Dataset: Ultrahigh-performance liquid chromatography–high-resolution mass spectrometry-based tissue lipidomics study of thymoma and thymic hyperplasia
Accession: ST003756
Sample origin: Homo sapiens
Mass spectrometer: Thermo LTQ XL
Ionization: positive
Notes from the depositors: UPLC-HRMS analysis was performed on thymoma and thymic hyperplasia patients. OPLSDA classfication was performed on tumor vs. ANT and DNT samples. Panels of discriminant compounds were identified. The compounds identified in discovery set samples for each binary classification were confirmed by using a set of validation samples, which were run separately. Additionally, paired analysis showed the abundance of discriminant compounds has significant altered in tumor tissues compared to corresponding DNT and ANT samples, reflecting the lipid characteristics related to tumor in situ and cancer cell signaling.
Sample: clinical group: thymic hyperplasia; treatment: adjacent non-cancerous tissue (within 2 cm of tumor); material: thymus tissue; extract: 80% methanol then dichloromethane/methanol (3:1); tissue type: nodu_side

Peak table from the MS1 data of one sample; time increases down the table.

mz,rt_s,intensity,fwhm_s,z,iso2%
198.688,1036,2.1e4,4,-,-
225.707,1036,1.7e4,7,-,-
877.937,1036,1.6e4,6,1,-
794.745,1036,1.4e4,7,-,-
930.890,1036,1.4e4,10,-,-
877.664,1036,1.4e4,5,-,-
903.949,1036,1.2e4,5,1,-
198.693,1036,1.0e4,8,-,-
618.009,1036,9.6e3,6,-,-
226.210,1036,9.1e3,8,-,-
196.886,1036,8.8e3,7,-,-
198.696,1036,7.8e3,7,-,-
315.312,1036,6.8e3,6,-,-
920.825,1036,6.7e3,5,-,-
859.765,1036,5.6e3,6,-,-
885.797,1036,5.4e3,10,-,-
876.675,1037,2.4e4,6,1,-
930.813,1037,1.2e4,10,-,-
930.796,1037,1.1e4,7,-,-
854.793,1037,1.0e4,6,-,-
212.699,1037,7.7e3,6,-,-
861.777,1037,6.4e3,12,-,-
524.408,1037,5.3e3,7,-,-
897.727,1038,2.1e4,10,1,36
908.771,1038,2.0e4,12,-,-
959.879,1038,1.5e4,10,-,-
858.788,1038,1.5e4,6,1,-
528.307,1038,1.1e4,8,-,-
784.751,1038,1.1e4,11,-,-
832.774,1038,7.9e3,6,-,-
1111.647,1038,6.1e3,6,-,-
198.680,1038,5.8e3,9,-,-
603.463,1038,5.6e3,6,-,-
855.739,1039,1.9e4,9,1,-
1128.925,1039,7.3e3,6,1,-
724.525,1040,2.6e4,7,1,-
750.541,1040,1.6e4,6,1,-
871.715,1040,8.1e3,8,-,-
184.180,1040,5.2e3,7,-,-
924.798,1041,5.3e3,12,-,-
785.754,1041,5.1e3,6,-,-
174.127,1041,4.0e3,6,-,-
834.788,1042,1.5e4,9,1,-
860.804,1042,1.2e4,8,1,-
942.844,1042,6.3e3,9,-,-
886.820,1042,6.0e3,6,1,-
916.829,1043,6.1e4,7,1,-
700.525,1043,4.8e4,7,1,7
944.860,1043,2.9e4,9,1,21
726.541,1043,1.8e4,8,1,-
862.820,1043,8.5e3,7,1,-
982.876,1043,8.5e3,7,1,-
808.773,1043,7.7e3,8,1,-
981.863,1043,4.1e3,7,-,-
895.769,1043,4.0e3,7,-,-
548.254,1044,4.1e3,4,-,-
116.143,1047,6.1e4,12,-,-
857.755,1047,1.8e4,6,1,20
873.728,1047,5.4e3,5,1,-
504.306,1047,5.3e3,9,-,-
880.872,1048,4.1e3,20,-,-
530.321,1049,9.1e3,6,-,-
526.291,1049,3.8e3,6,-,-
103.541,1050,2.2e4,7,-,-
984.891,1050,1.1e4,13,1,-
106.544,1050,8.8e3,4,-,-
935.799,1051,6.1e3,8,1,-
103.764,1052,5.7e4,7,-,-
925.757,1052,1.4e4,8,1,21
103.876,1052,1.3e4,6,-,-
879.848,1052,7.7e3,10,-,-
905.747,1052,4.2e3,7,-,-
226.462,1052,3.8e3,6,-,-
909.784,1053,3.9e4,7,1,20
961.896,1053,1.1e4,8,1,-
1130.940,1053,7.4e3,7,1,-
226.211,1053,5.9e3,7,2,-
988.923,1053,4.7e3,7,1,-
933.815,1053,3.7e3,6,-,-
883.771,1054,2.0e4,7,1,17
904.768,1054,7.3e3,8,1,-
899.742,1054,7.2e3,7,1,-
429.176,1054,5.7e3,10,-,-
904.726,1054,5.6e3,7,-,-
522.353,1054,5.6e3,7,-,-
1157.959,1054,4.9e3,4,-,-
618.010,1054,3.7e3,10,-,-
116.143,1055,6.2e4,10,-,-
904.736,1055,4.5e3,8,-,-
752.557,1056,3.8e4,6,1,10
786.767,1057,1.8e4,7,1,18
480.307,1058,7.0e4,7,1,-
702.541,1058,2.4e4,7,1,12
881.861,1058,4.8e3,7,-,-
728.557,1059,6.2e4,7,1,6
892.830,1059,4.5e4,8,1,-
867.818,1059,1.6e4,12,1,-
862.820,1059,1.6e4,8,1,-
836.804,1059,1.4e4,7,1,19
890.851,1059,9.9e3,8,1,-
888.836,1059,6.0e3,10,1,-
972.892,1059,4.5e3,9,-,-
916.864,1059,4.1e3,6,-,-
918.845,1060,3.3e4,8,1,-
920.861,1060,3.0e4,9,1,-
946.876,1060,2.1e4,7,1,25
901.760,1062,3.7e3,7,1,-
100.986,1063,2.8e4,6,-,-
101.098,1063,1.5e4,4,-,-
885.785,1063,8.7e3,16,1,28
886.787,1063,6.2e3,15,1,-
806.794,1063,3.8e3,8,1,-
145.169,1064,5.6e4,30,-,-
986.906,1066,1.7e4,9,1,26
103.653,1066,1.2e4,6,-,-
103.764,1066,4.6e3,4,-,-
937.815,1067,4.1e3,8,-,-
100.762,1068,2.8e4,6,-,-
103.877,1068,2.2e4,5,-,-
100.874,1068,1.6e4,5,-,-
103.988,1068,1.1e4,4,-,-
911.799,1069,8.4e3,7,1,17
196.809,1069,7.5e3,18,-,-
937.886,1069,6.8e3,7,-,-
730.572,1071,1.2e4,8,1,-
480.306,1072,2.3e4,7,1,-
864.834,1074,4.9e3,9,-,-
104.101,1077,3.9e3,3,-,-
